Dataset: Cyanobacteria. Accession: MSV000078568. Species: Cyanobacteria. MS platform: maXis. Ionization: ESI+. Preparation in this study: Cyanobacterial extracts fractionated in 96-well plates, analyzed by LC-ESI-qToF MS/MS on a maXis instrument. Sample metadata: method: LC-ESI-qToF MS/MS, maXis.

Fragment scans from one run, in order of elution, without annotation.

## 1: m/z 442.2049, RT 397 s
442.202 = 100; 230.063 = 15;
133.096 = 9; 203.035 = 9;
232.061 = 9; 147.094 = 8;
179.104 = 8; 163.149 = 7;
175.139 = 7; 356.090 = 7;
372.246 = 7; 358.283 = 7;
377.660 = 7; 425.180 = 7;
427.181 = 7; 117.086 = 7;
344.192 = 7; 430.214 = 7;
104.045 = 7; 195.142 = 7;
221.064 = 7; 361.311 = 7

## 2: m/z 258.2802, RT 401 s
258.278 = 100; 256.261 = 12;
142.859 = 9; 137.105 = 8;
187.157 = 7; 195.019 = 7;
113.135 = 7; 187.988 = 7;
206.968 = 7; 231.146 = 7;
256.315 = 7; 179.960 = 7;
109.101 = 7; 111.117 = 7;
128.070 = 6; 165.161 = 6;
254.915 = 6; 154.056 = 5;
215.141 = 5; 221.917 = 5;
107.967 = 5; 240.266 = 5

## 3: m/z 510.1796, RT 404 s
510.176 = 100; 507.330 = 30;
508.336 = 25; 290.116 = 16;
207.096 = 14; 318.114 = 13;
224.053 = 13; 365.272 = 12;
398.216 = 12; 121.071 = 10;
508.544 = 10; 420.819 = 10;
430.202 = 9; 463.160 = 9;
505.478 = 9; 92.106 = 9;
380.225 = 9; 507.798 = 9;
191.092 = 9; 235.124 = 9;
400.207 = 8; 492.148 = 8

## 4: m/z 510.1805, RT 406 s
510.174 = 100; 508.331 = 48;
507.327 = 33; 399.234 = 18;
207.099 = 14; 288.116 = 14;
290.121 = 14; 235.131 = 12;
400.188 = 12; 464.185 = 11;
288.926 = 10; 314.215 = 10;
463.176 = 10; 445.169 = 10;
430.189 = 9; 508.541 = 9;
219.097 = 9; 448.163 = 9;
493.314 = 9; 203.104 = 8;
239.093 = 8; 316.197 = 8

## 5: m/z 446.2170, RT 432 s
446.218 = 100; 340.141 = 11;
169.054 = 5; 341.143 = 4;
444.267 = 4; 444.329 = 4;
443.337 = 4; 146.024 = 3;
443.275 = 3; 170.067 = 3;
185.080 = 3; 443.308 = 3;
135.013 = 3; 357.154 = 3;
209.133 = 2; 105.069 = 2;
168.048 = 2; 268.162 = 2;
272.101 = 2; 183.119 = 2;
220.071 = 2; 366.242 = 2

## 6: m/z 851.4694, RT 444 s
851.465 = 100; 849.448 = 30;
446.234 = 27; 396.246 = 19;
695.357 = 16; 695.321 = 15;
398.232 = 14; 428.225 = 12;
306.112 = 11; 412.244 = 10;
463.229 = 10; 696.352 = 8;
313.197 = 8; 430.207 = 8;
323.183 = 8; 414.202 = 8;
148.075 = 8; 849.564 = 8;
394.240 = 7; 803.196 = 7;
200.116 = 7; 238.032 = 7

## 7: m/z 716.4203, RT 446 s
716.418 = 100; 714.433 = 12;
301.175 = 12; 287.161 = 8;
202.119 = 7; 446.200 = 6;
400.249 = 6; 464.211 = 5;
330.199 = 5; 712.442 = 4;
712.192 = 4; 219.096 = 4;
713.425 = 4; 392.217 = 4;
235.127 = 4; 320.210 = 4;
604.319 = 4; 203.125 = 3;
580.780 = 3; 91.055 = 3;
163.073 = 3; 690.022 = 3

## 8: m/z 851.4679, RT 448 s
849.455 = 100; 851.465 = 80;
446.231 = 31; 329.151 = 27;
396.254 = 21; 444.211 = 19;
693.335 = 19; 458.926 = 16;
428.224 = 15; 695.358 = 15;
412.200 = 14; 696.341 = 14;
396.199 = 13; 832.434 = 13;
430.229 = 13; 733.371 = 13;
426.204 = 13; 309.111 = 13;
445.215 = 13; 833.450 = 13;
297.174 = 12; 148.070 = 11

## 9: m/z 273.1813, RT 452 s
273.180 = 100; 230.219 = 30;
271.079 = 14; 212.212 = 14;
135.082 = 9; 229.216 = 8;
160.130 = 6; 158.961 = 6;
146.139 = 6; 123.114 = 6;
211.930 = 6; 211.209 = 6;
254.279 = 6; 263.175 = 5;
112.121 = 5; 205.099 = 5;
217.186 = 5; 218.191 = 5

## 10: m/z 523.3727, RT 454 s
273.180 = 100; 523.373 = 31;
521.341 = 14; 267.159 = 11;
274.184 = 10; 178.067 = 9;
281.146 = 9; 484.281 = 9;
257.099 = 9; 274.159 = 8;
521.779 = 8; 207.099 = 8;
146.151 = 8; 499.389 = 8;
131.080 = 8; 221.114 = 8;
235.129 = 8; 285.172 = 8;
170.061 = 7; 463.323 = 7;
383.273 = 7; 489.278 = 7

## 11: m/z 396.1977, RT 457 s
396.196 = 100; 393.213 = 12;
347.827 = 7; 285.172 = 6;
191.090 = 6; 335.252 = 6;
267.171 = 6; 307.151 = 6;
331.164 = 6; 353.058 = 6;
286.178 = 6; 354.285 = 6;
313.171 = 5; 325.183 = 5;
326.926 = 5; 339.276 = 5;
358.878 = 5; 394.212 = 5;
301.305 = 5; 332.125 = 5;
374.068 = 5; 280.696 = 5

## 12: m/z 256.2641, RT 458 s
256.263 = 100; 214.912 = 7;
152.128 = 5; 189.161 = 5;
218.203 = 5; 184.128 = 5;
74.061 = 4; 195.913 = 4;
160.082 = 4; 211.077 = 4;
140.139 = 4; 185.928 = 4;
85.992 = 4; 162.925 = 4;
212.200 = 4; 128.083 = 3;
232.928 = 3; 207.168 = 3;
156.885 = 3; 254.092 = 3;
123.081 = 3; 180.027 = 3

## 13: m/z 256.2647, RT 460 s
256.263 = 100; 254.038 = 2;
239.154 = 2; 139.116 = 2;
189.867 = 2; 227.130 = 2;
158.981 = 2; 117.103 = 2;
237.179 = 2; 105.073 = 2;
190.883 = 2; 175.147 = 2;
215.197 = 1; 127.107 = 1;
195.100 = 1; 124.116 = 1;
177.162 = 1; 185.153 = 1;
177.992 = 1; 196.970 = 1;
215.083 = 1; 116.104 = 1

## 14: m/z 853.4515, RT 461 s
853.447 = 100; 851.457 = 63;
850.446 = 40; 849.446 = 27;
697.330 = 21; 835.446 = 16;
665.354 = 14; 202.124 = 14;
446.231 = 13; 320.109 = 12;
191.101 = 12; 470.872 = 12;
266.144 = 11; 398.230 = 11;
722.368 = 11; 236.012 = 11;
316.134 = 11; 479.205 = 10;
376.248 = 10; 256.124 = 10;
448.232 = 10; 397.252 = 10

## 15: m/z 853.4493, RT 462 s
853.447 = 100; 850.460 = 27;
851.454 = 24; 849.451 = 18;
398.226 = 12; 412.246 = 11;
428.216 = 10; 399.237 = 9;
318.108 = 9; 412.192 = 9;
288.104 = 8; 287.154 = 8;
400.187 = 8; 301.179 = 8;
290.116 = 8; 448.217 = 7;
698.326 = 7; 226.952 = 6;
508.584 = 6; 416.192 = 6;
182.062 = 6; 369.225 = 6

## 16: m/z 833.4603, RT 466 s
833.453 = 100; 398.222 = 67;
831.439 = 61; 698.399 = 44;
377.251 = 34; 446.174 = 33;
288.920 = 29; 289.162 = 29;
394.242 = 27; 444.222 = 27;
460.200 = 27; 428.223 = 27;
408.220 = 26; 173.036 = 25;
228.136 = 22; 141.067 = 22;
722.335 = 22; 322.118 = 22;
461.224 = 22; 287.170 = 21;
390.204 = 21; 119.086 = 21

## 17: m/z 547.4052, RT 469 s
293.178 = 100; 294.179 = 25;
311.191 = 24; 547.400 = 23;
312.189 = 15; 481.262 = 12;
329.202 = 12; 313.186 = 11;
295.185 = 11; 360.198 = 7;
127.078 = 7; 332.132 = 7;
136.114 = 6; 299.206 = 6;
435.388 = 6; 459.271 = 6;
545.347 = 6; 206.107 = 6;
223.098 = 5; 293.276 = 5;
463.340 = 5; 157.099 = 5

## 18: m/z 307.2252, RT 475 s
307.223 = 100; 305.158 = 43;
177.165 = 9; 305.122 = 7;
141.085 = 6; 176.964 = 5;
225.100 = 5; 154.172 = 5;
174.079 = 5; 207.185 = 5;
252.085 = 5; 121.029 = 5;
245.078 = 5; 305.206 = 5;
265.123 = 5; 222.988 = 4;
259.235 = 4; 273.254 = 4;
147.118 = 4; 246.916 = 4;
145.085 = 4; 207.208 = 4

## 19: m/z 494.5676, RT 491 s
494.563 = 100; 288.921 = 21;
226.952 = 14; 258.204 = 9;
229.074 = 8; 125.094 = 8;
303.883 = 7; 467.306 = 7;
167.099 = 7; 220.921 = 7;
241.164 = 7; 311.135 = 6;
442.196 = 6; 476.168 = 6;
492.280 = 6; 234.032 = 6;
207.113 = 6; 184.100 = 6;
230.108 = 6; 381.125 = 6;
423.162 = 6; 427.311 = 6

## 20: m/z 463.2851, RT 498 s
463.279 = 100; 240.241 = 34;
291.240 = 34; 223.065 = 29;
165.104 = 28; 460.814 = 25;
372.111 = 24; 224.906 = 24;
203.858 = 23; 394.197 = 23;
398.214 = 23; 374.133 = 22;
127.069 = 21; 206.899 = 21;
393.202 = 21; 168.050 = 21;
461.324 = 21; 257.057 = 20;
461.256 = 20

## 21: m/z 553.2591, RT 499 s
553.255 = 100; 265.963 = 13;
551.351 = 11; 551.636 = 10;
271.162 = 10; 417.934 = 10;
551.308 = 10; 419.184 = 9;
452.222 = 9; 153.121 = 9;
283.119 = 8; 222.115 = 8;
215.100 = 8; 339.140 = 8;
348.889 = 8; 488.292 = 8;
327.268 = 8; 471.369 = 7;
420.175 = 5

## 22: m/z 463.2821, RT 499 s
463.280 = 100; 327.927 = 52;
351.429 = 42; 135.082 = 39;
300.976 = 39; 121.099 = 35;
352.325 = 34; 430.266 = 34;
415.873 = 32; 207.030 = 31;
219.088 = 31; 415.082 = 31;
461.111 = 31; 394.209 = 30;
270.320 = 29; 327.801 = 28;
242.289 = 20

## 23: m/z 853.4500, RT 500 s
853.446 = 100; 850.451 = 34;
398.231 = 21; 851.451 = 18;
226.951 = 15; 849.448 = 13;
346.143 = 10; 265.958 = 10;
302.124 = 10; 399.230 = 10;
464.191 = 9; 148.073 = 9;
202.122 = 9; 234.089 = 9;
417.197 = 8; 412.235 = 8;
672.315 = 8; 394.237 = 8;
332.133 = 7; 175.094 = 7;
431.210 = 7; 851.556 = 6

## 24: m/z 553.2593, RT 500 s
553.255 = 100; 551.349 = 36;
419.184 = 12; 210.094 = 10;
551.636 = 9; 265.969 = 9;
90.977 = 9; 347.136 = 9;
147.115 = 9; 165.094 = 8;
491.455 = 8; 173.064 = 8;
264.138 = 7; 255.102 = 7;
309.831 = 7; 551.430 = 7;
309.016 = 7; 218.932 = 6;
550.282 = 6

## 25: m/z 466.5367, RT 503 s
466.535 = 100; 463.304 = 13;
463.821 = 6; 186.091 = 5;
464.794 = 5; 412.120 = 4;
410.320 = 4; 269.215 = 4;
425.130 = 4; 464.271 = 4;
464.318 = 4; 197.062 = 4;
214.264 = 4; 383.266 = 4;
426.321 = 4; 429.252 = 4;
269.062 = 4; 273.142 = 4;
381.188 = 4; 445.031 = 4;
150.105 = 3; 302.893 = 3

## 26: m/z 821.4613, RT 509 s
821.456 = 100; 446.233 = 23;
665.342 = 18; 666.336 = 10;
804.457 = 8; 366.237 = 8;
394.238 = 8; 368.201 = 7;
428.218 = 7; 803.439 = 7;
416.222 = 7; 667.340 = 6;
396.247 = 5; 398.212 = 5;
417.224 = 5; 819.444 = 5;
369.210 = 5; 300.142 = 4;
352.223 = 4; 175.098 = 4;
226.951 = 4; 447.237 = 4

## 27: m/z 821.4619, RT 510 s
821.459 = 100; 368.203 = 13;
665.346 = 12; 446.232 = 9;
803.446 = 9; 666.348 = 9;
428.225 = 7; 416.219 = 6;
366.238 = 5; 174.088 = 4;
396.246 = 4; 414.201 = 4;
432.199 = 4; 398.217 = 4;
417.232 = 4; 429.229 = 3;
805.456 = 3; 819.445 = 3;
399.211 = 3; 226.949 = 3;
667.335 = 3; 804.462 = 3

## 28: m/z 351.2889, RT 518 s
351.285 = 100; 349.183 = 29;
179.181 = 6; 167.154 = 6;
311.293 = 6; 333.274 = 5;
243.072 = 5; 311.185 = 5;
294.182 = 5; 127.143 = 5;
209.190 = 5; 239.150 = 5;
293.057 = 5; 225.106 = 5;
223.202 = 5; 191.175 = 4;
199.163 = 4; 201.001 = 4;
331.295 = 4; 293.200 = 4;
295.228 = 4; 171.140 = 4

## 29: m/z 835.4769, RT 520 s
835.468 = 100; 679.351 = 21;
446.234 = 16; 226.953 = 11;
430.231 = 10; 833.477 = 8;
383.226 = 8; 832.449 = 8;
560.873 = 7; 680.352 = 7;
144.075 = 7; 207.061 = 7;
161.088 = 7; 437.189 = 7;
380.256 = 6; 702.848 = 6;
309.190 = 6; 390.243 = 6;
566.884 = 6; 817.461 = 6;
358.990 = 6; 485.195 = 6

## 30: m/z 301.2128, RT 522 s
301.209 = 100; 258.249 = 31;
257.244 = 18; 240.235 = 14;
259.248 = 12; 299.119 = 7;
191.177 = 7; 198.099 = 7;
157.099 = 6; 276.258 = 6;
133.084 = 5; 239.229 = 5;
163.145 = 4

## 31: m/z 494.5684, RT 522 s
494.565 = 100; 491.280 = 13;
215.144 = 9; 304.154 = 9;
239.181 = 9; 313.203 = 8;
300.972 = 8; 492.183 = 8;
492.324 = 8; 226.958 = 8;
455.307 = 8; 270.317 = 7;
275.105 = 7; 358.202 = 7;
283.815 = 7; 491.159 = 7;
411.263 = 7; 313.175 = 6;
435.334 = 6; 450.285 = 6;
491.417 = 6

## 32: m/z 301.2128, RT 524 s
301.210 = 100; 258.250 = 59;
257.245 = 19; 240.240 = 15;
276.257 = 8; 259.249 = 7;
239.240 = 6; 299.163 = 4;
139.113 = 3; 196.194 = 3;
109.097 = 3; 180.181 = 3;
298.272 = 3; 299.216 = 3;
93.069 = 3; 123.116 = 3;
115.078 = 3; 275.255 = 3;
283.162 = 3; 160.914 = 3;
139.149 = 2; 191.139 = 2

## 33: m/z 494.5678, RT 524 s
494.564 = 100; 319.195 = 8;
107.090 = 7; 474.207 = 7;
231.187 = 7; 137.132 = 7;
313.189 = 7; 192.990 = 6;
491.253 = 6; 277.802 = 6;
445.328 = 6; 217.128 = 6;
229.092 = 6; 383.078 = 6;
295.193 = 6; 492.293 = 6;
249.195 = 6; 492.329 = 6;
275.122 = 5; 239.246 = 5;
263.088 = 5; 200.133 = 5

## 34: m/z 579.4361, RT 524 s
579.430 = 100; 301.210 = 81;
302.213 = 17; 577.408 = 15;
447.211 = 9; 147.127 = 9;
324.139 = 8; 434.222 = 8;
265.122 = 8; 79.968 = 7;
564.367 = 7; 111.047 = 7;
180.043 = 7; 475.291 = 7;
153.089 = 7; 206.944 = 7;
189.089 = 7; 565.389 = 7;
402.863 = 6; 542.317 = 6;
324.981 = 6; 240.241 = 6

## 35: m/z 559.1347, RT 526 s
301.210 = 100; 302.209 = 17;
559.132 = 12; 218.926 = 5;
251.137 = 5; 299.091 = 5;
249.129 = 5; 189.062 = 4;
493.142 = 4; 263.133 = 4;
373.089 = 4; 493.226 = 4;
438.359 = 4; 477.107 = 4;
301.764 = 4; 169.874 = 4;
262.098 = 4; 203.146 = 4;
299.067 = 4; 315.169 = 4;
281.183 = 4; 282.188 = 4

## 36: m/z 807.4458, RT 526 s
807.436 = 100; 804.452 = 38;
803.439 = 33; 805.448 = 33;
398.230 = 16; 464.189 = 15;
295.199 = 15; 551.436 = 14;
219.110 = 13; 639.322 = 12;
394.231 = 12; 428.295 = 11;
174.089 = 10; 460.111 = 10;
371.217 = 10; 199.109 = 9;
303.117 = 9; 376.230 = 9;
788.502 = 9; 790.444 = 9;
640.345 = 9; 789.449 = 9

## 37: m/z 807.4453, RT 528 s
807.441 = 100; 804.447 = 18;
803.441 = 13; 805.450 = 13;
318.111 = 8; 464.191 = 8;
226.952 = 7; 287.158 = 6;
366.238 = 6; 394.250 = 6;
432.196 = 6; 290.110 = 5;
316.184 = 5; 368.238 = 5;
369.197 = 4; 400.232 = 4;
398.224 = 4; 786.458 = 4;
365.232 = 4; 179.067 = 4;
574.359 = 4; 768.538 = 3

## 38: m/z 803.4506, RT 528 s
803.444 = 100; 785.456 = 19;
366.238 = 19; 460.192 = 17;
398.231 = 16; 202.120 = 14;
394.215 = 13; 287.154 = 12;
639.313 = 11; 318.112 = 11;
205.088 = 9; 394.245 = 9;
188.105 = 9; 790.416 = 9;
160.964 = 9; 356.191 = 9;
368.198 = 9; 789.432 = 9;
195.069 = 9; 234.091 = 8;
609.486 = 8; 273.141 = 8

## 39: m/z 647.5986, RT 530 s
335.290 = 100; 336.295 = 27;
337.293 = 11; 488.939 = 7;
158.963 = 7; 226.946 = 5;
411.061 = 5; 642.008 = 5;
378.159 = 5; 341.276 = 5;
544.034 = 5; 167.138 = 4;
463.318 = 4; 488.432 = 4;
275.115 = 4; 285.202 = 4;
227.141 = 4; 512.339 = 4;
185.050 = 4; 207.125 = 4;
264.161 = 4; 544.331 = 4

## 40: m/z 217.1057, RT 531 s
217.104 = 100; 185.134 = 28;
176.133 = 21; 175.123 = 14;
172.128 = 10; 215.085 = 8;
65.020 = 7; 109.100 = 6;
140.085 = 6; 151.106 = 6;
215.133 = 6; 94.020 = 5;
167.125 = 5; 178.066 = 5;
168.148 = 5; 147.026 = 5;
161.027 = 5; 203.146 = 5;
193.133 = 5; 194.144 = 4;
114.052 = 4; 111.026 = 4

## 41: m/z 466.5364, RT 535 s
466.533 = 100; 184.055 = 7;
463.781 = 7; 464.271 = 7;
168.048 = 6; 221.958 = 6;
269.310 = 6; 262.933 = 6;
452.357 = 6; 463.310 = 6;
255.064 = 6; 283.172 = 6;
206.999 = 5; 398.274 = 5;
203.875 = 5; 328.222 = 5;
225.097 = 5; 225.166 = 5;
265.963 = 5; 382.206 = 5;
442.297 = 5; 462.539 = 5

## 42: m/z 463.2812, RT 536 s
463.287 = 100; 226.946 = 87;
422.949 = 87; 242.284 = 78;
362.969 = 78; 375.096 = 78;
199.104 = 73; 327.228 = 70;
406.478 = 70; 461.294 = 68;
172.039 = 67; 303.187 = 67;
437.838 = 67; 300.107 = 65;
177.088 = 63; 178.981 = 60;
461.226 = 60; 460.299 = 59;
323.670 = 57; 411.223 = 57

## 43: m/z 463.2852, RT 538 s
303.967 = 100; 424.900 = 88;
139.041 = 85; 155.110 = 83;
362.916 = 83; 133.066 = 80;
135.004 = 80; 347.964 = 80;
155.073 = 76; 281.915 = 76;
193.090 = 75; 236.171 = 73;
334.105 = 70; 393.207 = 68;
461.158 = 68; 411.211 = 66;
229.114 = 61; 138.064 = 59;
205.205 = 59; 461.346 = 59;
395.214 = 56

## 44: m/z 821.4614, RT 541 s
821.455 = 100; 380.254 = 23;
368.209 = 12; 818.467 = 12;
398.226 = 12; 332.123 = 11;
367.240 = 11; 226.949 = 10;
91.057 = 10; 464.179 = 9;
220.086 = 9; 804.465 = 9;
158.961 = 8; 258.150 = 8;
400.167 = 8; 105.071 = 8;
300.155 = 8; 331.168 = 8;
362.920 = 8; 381.254 = 8;
414.296 = 8; 801.470 = 8

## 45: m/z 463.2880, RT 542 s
327.934 = 100; 328.270 = 76;
452.798 = 67; 135.119 = 63;
247.245 = 62; 421.289 = 61;
461.205 = 61; 269.222 = 59;
351.213 = 57; 189.128 = 55;
134.096 = 54; 271.162 = 54;
328.948 = 54; 242.275 = 53;
415.184 = 53; 330.914 = 50;
226.953 = 49; 283.172 = 49

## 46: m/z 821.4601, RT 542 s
821.456 = 100; 368.204 = 16;
332.126 = 12; 287.165 = 12;
366.241 = 12; 818.478 = 11;
226.952 = 11; 380.253 = 10;
318.115 = 9; 412.238 = 8;
446.205 = 8; 99.939 = 8;
432.188 = 7; 431.193 = 7;
333.128 = 7; 189.119 = 7;
817.513 = 7; 803.446 = 7;
819.470 = 6; 800.467 = 6;
231.167 = 6; 271.074 = 6

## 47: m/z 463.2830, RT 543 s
242.279 = 100; 158.963 = 94;
215.176 = 70; 337.186 = 62;
439.322 = 58; 461.179 = 57;
419.245 = 54; 461.329 = 54;
309.107 = 51; 235.004 = 49;
378.221 = 48; 397.274 = 48;
394.886 = 46; 453.298 = 46;
460.799 = 45; 381.293 = 44;
262.130 = 43; 393.209 = 43;
461.284 = 43; 421.317 = 37

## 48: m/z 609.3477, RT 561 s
609.343 = 100; 581.314 = 20;
582.324 = 15; 200.951 = 14;
507.280 = 9; 282.276 = 8;
522.302 = 8; 212.128 = 8;
193.156 = 8; 433.249 = 8;
336.919 = 8; 592.173 = 7;
270.975 = 7; 294.944 = 7;
404.992 = 7; 524.990 = 7;
607.714 = 7; 406.929 = 7;
437.277 = 7; 606.389 = 7;
269.957 = 6; 511.232 = 6

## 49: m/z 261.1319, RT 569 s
261.131 = 100; 259.112 = 10;
144.979 = 6; 145.118 = 6;
141.066 = 5; 128.970 = 5;
189.160 = 5

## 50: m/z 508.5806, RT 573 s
508.579 = 100; 129.994 = 9;
306.907 = 9; 226.952 = 9;
256.271 = 9; 270.308 = 9;
245.144 = 8; 263.270 = 7;
388.870 = 7; 441.152 = 7;
506.805 = 7; 257.269 = 7;
506.344 = 7; 102.095 = 6;
177.104 = 6; 242.285 = 6;
374.877 = 6

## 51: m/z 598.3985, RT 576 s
598.395 = 100; 595.379 = 38;
596.389 = 34; 595.915 = 22;
587.396 = 17; 587.908 = 15;
221.134 = 13; 461.273 = 12;
430.909 = 12; 595.299 = 11;
595.856 = 11; 210.120 = 10;
372.886 = 10; 439.246 = 9;
293.813 = 9; 226.951 = 8;
133.082 = 8; 158.961 = 8;
328.673 = 8; 346.791 = 8;
307.154 = 7; 362.927 = 7

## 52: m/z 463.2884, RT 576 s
463.288 = 100; 389.203 = 38;
256.968 = 34; 289.686 = 34;
232.133 = 33; 137.128 = 32;
461.332 = 32; 431.253 = 29;
460.329 = 28; 461.281 = 28;
352.792 = 25; 423.313 = 24;
456.740 = 24; 377.195 = 23;
242.281 = 22; 460.296 = 22;
393.202 = 18

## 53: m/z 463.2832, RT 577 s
461.304 = 100; 288.144 = 96;
421.326 = 93; 289.189 = 85;
461.141 = 85; 259.072 = 82;
368.209 = 76; 297.805 = 74;
461.245 = 74; 391.279 = 72;
403.167 = 70; 181.155 = 67;
420.236 = 67; 423.252 = 67;
430.894 = 67; 443.289 = 65;
393.204 = 61

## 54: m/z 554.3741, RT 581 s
554.367 = 100; 551.348 = 47;
552.357 = 34; 551.885 = 25;
551.628 = 20; 286.834 = 14;
417.250 = 13; 485.300 = 13;
551.762 = 11; 132.985 = 10;
354.899 = 10; 544.386 = 10;
189.960 = 10; 385.352 = 10;
499.353 = 10; 552.748 = 10;
183.062 = 10; 294.947 = 10;
469.727 = 10; 543.872 = 10;
310.308 = 10; 352.904 = 10

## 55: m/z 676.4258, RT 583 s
676.420 = 100; 178.068 = 29;
340.171 = 21; 226.950 = 16;
194.103 = 15; 448.252 = 14;
386.208 = 13; 659.419 = 12;
390.204 = 12; 673.439 = 12;
404.925 = 11; 253.829 = 11;
674.446 = 10; 362.954 = 10;
211.117 = 10; 658.417 = 10;
417.267 = 9; 357.187 = 9;
358.189 = 9; 642.917 = 9;
164.052 = 9; 401.933 = 9

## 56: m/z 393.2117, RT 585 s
393.209 = 100; 303.270 = 10;
391.189 = 9; 136.839 = 9;
140.059 = 9; 391.338 = 9;
173.132 = 8; 346.117 = 8;
331.081 = 8; 346.836 = 8;
215.138 = 8; 299.200 = 8;
341.202 = 8; 158.968 = 7;
346.258 = 7; 219.896 = 7;
349.258 = 6; 390.220 = 5

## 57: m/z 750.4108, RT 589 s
709.380 = 100; 711.379 = 64;
710.382 = 49; 712.377 = 19;
713.376 = 10; 695.344 = 10;
693.350 = 9; 393.297 = 7;
750.400 = 5; 694.344 = 4;
696.354 = 4; 446.286 = 4;
172.123 = 3; 446.194 = 3;
197.965 = 3; 484.311 = 3;
416.251 = 3; 699.973 = 3;
714.369 = 3; 455.265 = 3;
591.387 = 3; 706.729 = 3

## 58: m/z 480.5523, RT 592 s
480.549 = 100; 441.329 = 25;
442.336 = 14; 273.905 = 6;
449.753 = 5; 478.274 = 5;
359.167 = 5; 271.056 = 5;
254.287 = 5; 399.164 = 4;
463.421 = 4; 293.145 = 4;
477.336 = 4; 242.286 = 4;
303.141 = 4; 122.047 = 4;
228.268 = 3

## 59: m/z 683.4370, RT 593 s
683.431 = 100; 152.142 = 13;
614.325 = 12; 407.229 = 11;
481.573 = 11; 230.124 = 10;
346.780 = 10; 226.946 = 9;
295.272 = 9; 199.095 = 9;
651.392 = 9; 315.183 = 8;
680.688 = 8; 305.189 = 8;
478.281 = 8; 492.316 = 8;
243.932 = 7; 507.279 = 7;
607.281 = 7; 174.939 = 7;
267.165 = 7; 618.426 = 7

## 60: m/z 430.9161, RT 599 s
226.950 = 100; 429.312 = 23;
158.964 = 22; 428.739 = 16;
227.961 = 11; 429.163 = 11;
311.297 = 9; 428.284 = 8;
399.713 = 8; 397.746 = 8;
428.229 = 7; 149.024 = 7;
397.242 = 7; 139.116 = 7;
415.252 = 7; 429.241 = 6;
332.168 = 6; 366.991 = 6;
178.125 = 6; 293.181 = 6;
313.175 = 6; 427.291 = 6

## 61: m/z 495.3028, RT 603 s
495.300 = 100; 226.950 = 5;
362.921 = 1; 493.564 = 1;
492.301 = 1; 493.307 = 1;
492.551 = 1; 268.302 = 1;
227.970 = 1; 492.800 = 1;
471.330 = 1; 158.969 = 1;
492.336 = 1; 472.783 = 1;
225.259 = 1; 288.917 = 1;
289.192 = 1; 327.200 = 1;
349.246 = 1; 463.272 = 1

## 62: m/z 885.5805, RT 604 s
495.299 = 100; 496.304 = 23;
413.264 = 21; 494.569 = 15;
226.946 = 11; 410.468 = 9;
497.303 = 7; 815.511 = 7;
158.969 = 7; 409.208 = 6;
424.363 = 6; 819.506 = 6;
171.002 = 6; 366.245 = 6;
366.870 = 5; 495.557 = 5;
487.229 = 5; 301.142 = 5;
409.260 = 5; 454.956 = 5;
455.282 = 5; 882.094 = 5

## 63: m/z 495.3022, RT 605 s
495.299 = 100; 226.950 = 8;
362.924 = 2; 492.556 = 2;
294.946 = 1; 492.302 = 1;
254.299 = 1; 492.804 = 1;
463.274 = 1; 195.067 = 1;
487.269 = 1; 289.925 = 1;
493.457 = 1; 356.860 = 1;
395.131 = 1; 493.200 = 1;
192.026 = 1; 421.735 = 1;
493.282 = 1; 252.882 = 1;
253.781 = 1; 430.833 = 1
